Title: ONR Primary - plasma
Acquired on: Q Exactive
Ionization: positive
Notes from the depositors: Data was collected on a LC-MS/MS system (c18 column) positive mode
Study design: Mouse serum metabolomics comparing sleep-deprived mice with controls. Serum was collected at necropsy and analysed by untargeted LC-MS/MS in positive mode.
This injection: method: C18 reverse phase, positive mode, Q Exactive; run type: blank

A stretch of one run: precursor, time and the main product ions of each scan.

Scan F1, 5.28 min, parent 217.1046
Big peaks	153.937 217.105 135.926 176.953
Mid-size peaks	151.941 133.930 174.957
Small peaks	171.948 175.087 183.928

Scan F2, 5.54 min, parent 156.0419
Big peaks	156.042 115.964
Mid-size peaks	74.938 74.097 133.974 130.063 114.016
Small peaks	113.964 92.948 114.091

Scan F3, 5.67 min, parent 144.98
Big peaks	121.966
Mid-size peaks	62.929 103.956 144.982

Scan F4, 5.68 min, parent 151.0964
Big peaks	111.020 88.004
Mid-size peaks	97.009 115.964
Small peaks	133.974 138.980 95.012 109.076 68.050 78.999

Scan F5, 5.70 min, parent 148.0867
Big peaks	148.087 123.964
Mid-size peaks	64.928 124.968
Small peaks	105.954 108.056 107.060 108.068 137.980

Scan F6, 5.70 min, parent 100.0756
Big peaks	100.076 58.066
Mid-size peaks	60.045 82.065 59.061
Small peaks	72.081

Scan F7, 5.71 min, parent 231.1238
Big peaks	231.124 148.087
Mid-size peaks	189.114 190.097 190.110 150.078 149.071 172.087 107.060 150.066

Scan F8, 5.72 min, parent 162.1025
Big peaks	162.102
Mid-size peaks	122.071 122.084
Small peaks	121.076 135.092 120.056 134.071 119.060 94.065 145.076

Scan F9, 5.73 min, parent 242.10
Big peaks	242.103 160.087
Mid-size peaks	201.115 200.095 201.075 200.118 133.076 199.097 159.067 119.061

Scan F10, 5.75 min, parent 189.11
Big peaks	107.060 148.087
Mid-size peaks	149.082
Small peaks	147.091 83.060 172.087 149.071 173.082 108.056 162.102

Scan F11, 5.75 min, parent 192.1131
Big peaks	192.113 150.102 151.087
Mid-size peaks	149.082 150.066 150.077 164.118 151.061 175.086 109.076

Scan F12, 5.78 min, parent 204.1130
Big peaks	113.964
Mid-size peaks	154.990 131.974 204.110
Small peaks	72.938 112.967 121.076 162.102

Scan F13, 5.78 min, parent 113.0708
Big peaks	113.071 69.045
Mid-size peaks	83.060
Small peaks	71.061 96.044 85.040 70.065 89.002 58.066 86.035

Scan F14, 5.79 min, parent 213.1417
Big peaks	213.142 149.940 131.930
Mid-size peaks	145.043 172.956 129.048 195.131 90.903 197.110
Small peaks	179.100

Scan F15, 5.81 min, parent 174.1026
Big peaks	150.975 174.102
Mid-size peaks	148.087 134.071 158.071 153.008 151.980
Small peaks	133.076 64.928 135.092

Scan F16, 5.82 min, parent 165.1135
Big peaks	165.114 83.060 148.087 124.087
Mid-size peaks	125.082 147.092 141.975
Small peaks	123.092 59.061 142.967

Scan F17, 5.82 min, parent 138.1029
Big peaks	138.102
Small peaks	97.076 121.076 56.050 96.081 57.045 80.050 98.060 72.937 95.060

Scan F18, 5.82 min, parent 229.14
Big peaks	206.018 207.019 207.001 211.126
Mid-size peaks	207.038 229.144 179.007 164.991 205.040 189.008

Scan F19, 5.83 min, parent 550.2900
Big peaks	90.977 158.964 226.952
Small peaks	64.978

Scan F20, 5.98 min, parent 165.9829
Big peaks	142.967
Mid-size peaks	165.983 124.087 83.930
Small peaks	125.964 123.955 125.954 84.960 143.966 124.956

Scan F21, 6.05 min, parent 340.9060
Big peaks	276.862 295.891 235.870 294.873
Mid-size peaks	318.908 299.882 250.884 191.881 317.889 208.884

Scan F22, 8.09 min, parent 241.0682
Big peaks	181.047 241.069 159.065
Mid-size peaks	84.960
Small peaks	124.112

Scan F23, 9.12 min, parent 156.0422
Big peaks	113.964 72.937
Mid-size peaks	131.974 90.948 115.964 114.966
Small peaks	56.965 73.938 156.042 132.976

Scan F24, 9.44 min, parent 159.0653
Big peaks	113.964 72.937
Mid-size peaks	90.948 131.974 55.935 57.034 128.951 56.943 154.990 117.959

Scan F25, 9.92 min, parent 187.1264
Big peaks	88.022
Mid-size peaks	187.127 123.964 164.983 83.086 163.988
Small peaks	122.962 121.966 146.962 64.955

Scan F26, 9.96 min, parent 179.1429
Big peaks	56.965 97.991
Mid-size peaks	179.143 116.002
Small peaks	139.018 155.975

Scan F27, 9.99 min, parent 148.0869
Big peaks	123.964
Mid-size peaks	64.928 148.087 124.968 124.015 105.954
Small peaks	97.008 88.953 137.980 120.023

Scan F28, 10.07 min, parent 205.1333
Big peaks	205.133 113.964
Mid-size peaks	131.974 154.990 116.053
Small peaks	141.978 72.937 123.955 187.099 110.060

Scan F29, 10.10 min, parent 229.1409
Big peaks	229.141
Small peaks	211.126 109.065 105.997 89.040

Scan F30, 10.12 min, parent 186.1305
Big peaks	121.966 84.960 163.115 144.982
Mid-size peaks	88.022 93.037 79.021 186.130 61.011 75.026
